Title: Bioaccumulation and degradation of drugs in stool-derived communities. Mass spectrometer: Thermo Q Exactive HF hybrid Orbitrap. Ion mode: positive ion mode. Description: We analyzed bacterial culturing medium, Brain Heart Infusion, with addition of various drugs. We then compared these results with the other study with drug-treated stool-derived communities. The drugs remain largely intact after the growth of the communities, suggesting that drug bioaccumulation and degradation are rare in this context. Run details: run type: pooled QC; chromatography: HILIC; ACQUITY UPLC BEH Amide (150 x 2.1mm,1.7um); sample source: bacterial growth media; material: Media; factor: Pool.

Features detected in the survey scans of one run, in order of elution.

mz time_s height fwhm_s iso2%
280.0431 48 8.4e5 4 -
327.1553 48 5.1e5 7 -
236.0531 48 5.1e5 2 -
110.0652 48 1.7e6 4 -
437.1166 48 1.5e6 3 -
200.9958 48 1.0e6 13 -
423.1034 48 1.0e6 4 -
210.1125 48 9.5e5 5 -
194.1038 48 7.6e5 5 -
234.1337 48 6.5e5 3 -
70.2996 48 4.9e5 6 -
268.1293 48 4.4e5 3 -
252.1345 48 4.1e5 7 -
189.1388 48 3.8e5 2 -
307.1655 48 3.8e5 6 -
79.7748 48 3.8e5 6 -
245.1497 49 1.8e6 7 -
113.9639 49 1.8e6 20 -
211.1266 49 1.8e6 4 -
271.1654 49 1.3e6 7 -
97.9691 49 1.3e6 13 -
493.2656 49 9.6e5 4 -
237.1963 49 7.7e5 5 -
129.0660 49 7.2e5 4 -
246.1336 49 6.0e5 7 -
323.0961 49 5.3e5 5 -
274.2743 49 4.3e5 4 -
178.0863 49 4.1e5 4 -
69.5522 49 3.8e5 7 -
138.9954 49 2.7e6 15 -
159.9693 49 2.1e6 13 -
266.1653 49 1.8e6 6 -
180.9898 49 1.6e6 14 -
84.0812 49 1.5e6 16 -
152.1435 49 1.4e6 7 -
95.0608 49 6.3e5 7 -
140.9958 49 5.3e5 9 -
439.9837 49 5.3e5 3 -
200.0853 49 4.5e5 1 -
335.0327 49 4.2e5 7 -
150.0584 49 3.9e5 9 -
344.2181 49 2.7e6 9 -
85.0601 49 8.1e5 8 -
255.1704 49 7.1e5 6 -
294.0537 49 7.0e5 4 -
187.1078 49 6.2e5 4 -
231.0766 49 6.1e5 8 -
210.1279 49 5.3e5 4 -
192.0768 49 5.2e5 5 -
253.1534 49 4.1e5 7 -
307.9788 49 3.8e5 4 -
237.1346 49 3.8e5 7 -
249.0058 49 3.8e5 2 -
88.1125 50 3.7e6 6 -
294.1265 50 2.4e6 8 -
192.0690 50 1.3e6 5 -
200.1264 50 1.3e6 6 -
113.0348 50 1.1e6 3 -
138.0692 50 1.1e6 3 -
153.1023 50 6.9e5 6 -
68.7820 50 6.2e5 7 -
271.1805 50 5.1e5 8 -
353.9113 50 4.6e5 2 -
195.1229 50 4.5e5 15 -
241.1184 50 4.4e5 11 -
360.0676 50 4.3e5 5 -
299.0326 50 2.2e6 5 -
480.1546 50 1.1e6 3 -
224.0118 50 6.7e5 14 -
223.9884 50 6.7e5 17 -
110.5220 50 5.1e5 12 -
195.1045 50 3.7e5 7 -
285.1434 51 7.7e5 7 -
128.1072 51 3.7e5 2 -
197.1109 51 2.8e6 6 -
115.0869 51 1.5e6 5 -
79.0095 51 1.4e6 2 -
310.1919 51 7.2e5 4 -
269.1925 51 5.4e5 3 -
360.0189 51 4.4e5 6 -
97.5147 51 4.1e5 7 -
285.0168 51 1.5e6 4 -
328.0593 51 1.5e6 6 -
172.0969 51 1.3e6 9 -
268.1658 51 1.3e6 7 -
326.0435 51 1.1e6 5 -
337.1394 51 6.8e5 5 -
305.1132 51 5.1e5 7 -
288.1918 51 4.2e5 5 -
136.0619 52 5.2e6 6 -
250.1163 52 3.7e6 4 -
252.1496 52 1.8e6 6 -
177.1387 52 1.4e6 9 -
398.0219 52 1.3e6 5 -
466.1401 52 1.1e6 4 -
254.1501 52 9.9e5 7 -
280.0379 52 9.7e5 4 -
477.2436 52 6.7e5 2 -
264.0376 52 4.6e5 6 -
143.9592 52 4.4e5 5 -
239.1028 52 4.1e5 5 -
509.1809 52 1.4e6 4 -
245.0959 52 1.2e6 2 -
455.2619 52 1.2e6 4 -
152.0707 52 1.1e6 8 -
74.5233 52 9.9e5 6 -
209.1285 52 9.3e5 4 -
141.1024 52 8.5e5 6 -
74.5247 52 7.1e5 6 -
481.1383 52 6.6e5 3 -
139.0867 52 5.8e5 8 -
113.1076 53 6.0e5 6 -
324.0935 53 4.7e5 3 -
99.0556 53 3.0e6 5 -
323.0802 53 2.2e6 6 -
223.1806 53 1.6e6 7 -
233.1034 53 8.6e5 4 -
467.2866 53 5.8e5 8 -
171.0765 53 5.6e5 2 -
138.1278 53 5.4e5 8 -
170.0813 53 1.9e6 7 -
212.1110 53 1.4e6 6 -
183.9891 53 1.2e6 14 -
274.1187 53 7.8e5 4 -
280.2182 53 6.9e5 4 -
127.0504 53 6.9e5 4 -
539.2399 53 6.7e5 3 -
230.1399 53 6.3e5 8 -
181.9883 53 6.3e5 11 -
293.2225 53 4.3e5 3 -
182.0926 53 3.8e5 3 -
257.1649 54 3.1e6 8 -
470.2614 54 1.7e6 5 -
266.2024 54 9.6e5 7 -
375.0673 54 8.4e5 4 -
369.0858 54 6.7e5 5 -
75.0360 54 5.2e5 8 -
179.0453 54 3.7e5 3 -
68.0495 54 3.7e5 7 -
264.1795 54 3.7e5 4 -
243.1487 54 4.4e6 8 -
338.0799 54 2.9e6 5 -
538.1962 54 6.1e5 5 -
469.2774 54 5.5e5 5 -
170.6229 54 5.3e5 7 -
230.0732 54 3.8e6 8 -
183.0952 54 3.1e6 6 -
239.1179 54 2.5e6 8 -
131.0817 54 1.8e6 6 -
232.0702 54 1.2e6 8 -
85.0585 54 1.1e6 8 -
524.1803 54 1.1e6 4 -
204.0391 54 9.4e5 6 -
379.1070 54 7.2e5 4 -
66.0483 54 6.0e5 7 -
539.1801 54 5.2e5 3 -
340.2625 54 5.1e5 2 -
72.7819 54 4.5e5 8 -
68.7831 54 4.3e5 8 -
114.0552 55 3.8e6 6 -
202.0419 55 2.5e6 8 -
105.0702 55 8.5e5 7 -
167.0734 55 8.2e5 8 -
245.0918 55 8.1e5 3 -
153.1387 55 6.6e5 8 -
72.7806 55 5.4e5 8 -
139.0677 55 4.9e5 2 -
281.2225 55 4.4e5 16 -
216.0769 55 3.8e5 6 -
79.0234 55 3.2e6 2 -
210.1145 55 1.5e6 4 -
201.9910 55 1.2e6 4 -
268.1891 56 5.0e6 5 -
282.1198 56 2.1e6 5 -
238.1339 56 1.8e6 6 -
328.1769 56 6.0e5 4 -
263.0342 56 4.0e6 7 -
261.1270 56 3.9e6 10 -
209.1650 56 2.2e6 10 -
238.1187 56 1.1e6 6 -
163.0867 56 1.1e6 9 -
192.0880 56 6.4e5 6 -
337.0959 56 5.4e5 6 -
487.2587 56 4.9e5 6 -
64.7594 56 4.5e5 7 -
331.9154 56 3.8e5 2 -
202.1420 57 4.7e6 8 -
204.0868 57 3.6e6 6 -
116.0709 57 2.9e6 6 -
182.0813 57 2.7e6 7 -
294.1183 57 2.7e6 7 -
249.1347 57 8.9e5 7 -
129.0660 57 8.3e5 6 -
199.0870 57 7.2e5 6 -
342.0751 57 7.0e5 6 -
97.0765 57 5.9e5 8 -
266.0517 57 5.1e5 5 -
144.0809 57 5.1e5 6 -
178.1226 57 3.7e5 2 -
265.1179 57 5.2e5 8 -
481.1381 57 4.0e5 2 -
242.1000 57 3.1e6 4 -
202.1075 57 7.9e5 4 -
493.1481 57 7.0e5 2 -
175.1230 57 6.1e5 5 -
516.1637 57 4.5e5 3 -
400.0805 57 3.9e5 2 -
501.1645 57 3.8e5 3 -
183.0917 58 5.4e6 5 -
86.0968 58 3.7e6 17 -
315.0639 58 1.2e6 4 -
515.1804 58 9.7e5 4 -
162.0762 58 4.7e5 6 -
204.1232 58 4.1e6 5 -
226.0686 58 1.1e6 6 -
158.1177 58 9.8e5 17 -
249.1235 58 8.4e5 8 -
242.1354 58 5.6e5 3 -
306.0272 58 5.5e5 2 -
267.0011 58 4.2e5 2 -
74.0969 59 4.3e6 9 -
269.1497 59 1.5e6 6 -
265.0006 59 1.2e6 3 -
223.1442 59 1.0e6 7 -
154.1591 59 7.6e5 9 -
151.0424 59 7.0e5 4 -
227.0584 59 6.5e5 9 -
133.0319 59 5.9e5 3 -
184.0168 59 5.9e5 8 -
235.0222 59 5.5e5 4 -
485.2763 59 5.3e5 6 -
164.0706 59 4.8e5 5 -
242.1639 59 4.7e5 4 -
295.1216 59 4.6e5 6 -
369.1655 59 4.1e5 6 -
190.1075 59 2.5e6 6 -
226.1268 59 1.6e6 9 -
200.0919 59 1.1e6 8 -
231.9905 59 8.7e5 5 -
60.5369 59 7.3e5 8 -
280.1060 59 7.2e5 6 -
84.0449 59 6.9e5 8 -
60.5378 59 5.7e5 9 -
100.0397 59 4.8e5 3 -
233.0591 59 4.8e5 5 -
279.2070 59 4.2e5 13 -
154.9903 59 1.9e6 9 -
205.0643 59 1.0e6 8 -
228.1235 59 6.3e5 8 -
146.0813 59 4.6e5 8 -
356.2182 60 3.7e6 7 -
213.9798 60 3.2e6 5 -
197.1286 60 2.8e6 10 -
291.9937 60 1.6e6 5 -
414.0960 60 1.1e6 5 -
139.1231 60 1.0e6 12 -
144.1020 60 8.6e5 8 -
483.2929 60 5.8e5 7 -
470.1699 60 5.1e5 4 -
92.5437 60 4.0e5 8 -
231.1575 60 4.0e5 10 -
267.1340 60 4.0e5 8 -
255.0064 60 5.3e6 6 -
86.0968 60 5.2e6 3 -
169.0795 60 2.3e6 6 -
129.1024 60 2.0e6 6 -
433.2423 60 1.2e6 6 -
287.2079 60 9.8e5 6 -
371.0539 60 7.7e5 5 -
413.1119 60 7.4e5 4 -
455.1229 60 7.0e5 6 -
257.0067 60 6.8e5 3 -
456.3185 60 6.4e5 6 -
61.7945 60 5.9e5 10 -
268.1180 60 5.3e5 13 -
173.0922 60 5.0e5 7 -
223.1077 60 4.9e5 8 -
505.2745 60 4.9e5 3 -
200.1394 60 4.5e5 8 -
378.2019 60 4.2e5 8 -
374.2288 60 4.0e5 14 -
140.0707 60 2.6e6 16 -
357.0381 60 2.2e6 5 -
257.1498 60 2.2e6 12 -
265.1912 60 2.1e6 6 -
398.0648 60 1.6e6 5 -
85.0401 60 1.4e6 5 -
98.0968 60 1.2e6 3 -
386.0646 60 9.5e5 4 -
144.0656 60 7.6e5 7 -
144.1384 60 6.9e5 9 -
174.0762 60 6.7e5 8 -
250.9672 60 6.6e5 6 -
107.0607 60 6.5e5 5 -
273.0169 60 5.6e5 6 -
345.0383 60 4.9e5 5 -
373.2448 60 4.8e5 10 -
61.7955 60 4.2e5 10 -
212.1204 60 4.2e5 4 -
246.1603 60 4.1e5 5 -
337.1760 60 3.9e5 7 -
224.1183 61 1.0e6 6 -
243.1129 61 5.9e5 6 -
164.0741 61 4.6e5 4 -
390.2027 61 3.9e5 12 -
277.0855 61 3.7e5 8 -
352.1845 62 9.8e5 7 -
449.2373 62 9.0e5 8 -
345.1661 62 8.4e5 9 -
298.1163 62 7.8e5 4 -
60.6959 62 4.0e5 4 -
234.0188 62 3.7e6 8 -
448.1555 62 2.2e6 4 71
277.1186 62 1.5e6 4 -
184.0964 62 1.1e6 9 -
548.2764 62 1.0e6 12 -
289.1759 62 7.4e5 11 -
228.0868 62 6.6e5 6 -
188.0919 62 6.5e5 5 -
465.1074 62 6.1e5 3 -
154.0499 62 4.8e5 5 -
81.0175 63 5.1e6 4 -
215.1391 63 4.3e6 21 9
197.0923 63 3.2e6 8 -
331.2062 63 2.0e6 11 -
195.1130 63 7.2e5 6 -
217.1183 63 6.2e5 8 -
197.0381 63 4.3e5 5 -
146.1176 63 2.2e6 4 -
79.0233 63 1.9e6 2 -
139.0503 63 1.2e6 4 -
522.1650 63 5.0e5 4 -
440.2145 63 1.4e6 6 -
158.1290 63 6.3e5 6 -
359.0363 63 5.4e5 5 -
231.0217 63 4.3e5 7 -
205.0973 63 3.8e5 6 -
236.1012 63 3.7e5 6 -
322.0487 64 3.7e6 5 9
245.1497 64 2.1e6 10 -
428.2590 64 1.8e6 9 -
301.1371 64 6.6e5 5 -
283.1290 64 5.3e5 7 -
240.1344 64 5.0e5 9 -
281.0222 64 4.2e5 5 -
453.1984 64 3.3e6 3 -
128.1072 64 8.1e5 10 -
229.0644 64 6.8e5 8 -
274.1763 64 6.8e5 10 -
507.1177 65 1.7e6 3 -
363.0753 65 9.2e5 4 31
246.0909 65 5.1e6 7 -
541.1056 65 7.6e5 3 -
222.0796 65 5.0e5 8 -
190.0975 65 4.4e5 10 -
344.1639 65 9.0e5 7 -
326.1535 65 6.0e5 6 -
473.2610 65 4.8e5 13 -
198.1238 66 3.5e6 7 -
163.1231 66 3.3e6 13 -
186.1238 66 1.9e6 7 -
161.0598 66 1.3e6 4 -
444.1408 66 1.2e6 4 -
299.1755 66 8.6e5 4 -
180.1496 66 6.9e5 9 -
356.0365 66 6.5e5 6 -
371.2291 66 4.3e5 18 -
81.0175 66 4.5e6 2 -
261.0906 66 2.8e6 5 -
438.1986 66 1.9e6 4 -
258.1337 66 7.6e5 12 -
232.0831 66 7.4e5 9 -
198.0875 66 5.6e5 6 -
492.1181 67 7.1e5 5 -
509.1338 67 5.1e5 4 -
229.1184 67 5.3e6 5 -
324.0643 67 1.2e6 6 -
526.1060 67 8.3e5 4 -
105.0662 67 7.0e5 6 -
253.1183 67 6.9e5 13 -
279.0834 67 5.0e5 8 -
151.0809 67 4.5e5 7 -
279.1593 67 4.1e5 12 -
199.1273 67 3.8e5 8 -
460.1804 67 3.7e5 2 -
230.1541 67 2.7e6 7 -
234.0850 67 1.6e6 7 -
181.0795 67 7.4e5 8 -
72.0449 67 3.9e5 6 -
494.1340 68 6.2e5 8 -
214.1074 68 6.2e5 8 -
84.0448 68 5.8e5 9 -
209.1286 68 5.0e5 4 -
158.0813 68 4.1e6 4 -
247.1112 68 2.9e6 10 -
153.0659 68 2.0e6 4 -
152.0707 68 1.4e6 11 -
176.0918 68 1.2e6 5 -
281.1068 68 3.7e5 8 -
317.1060 69 1.0e6 4 -
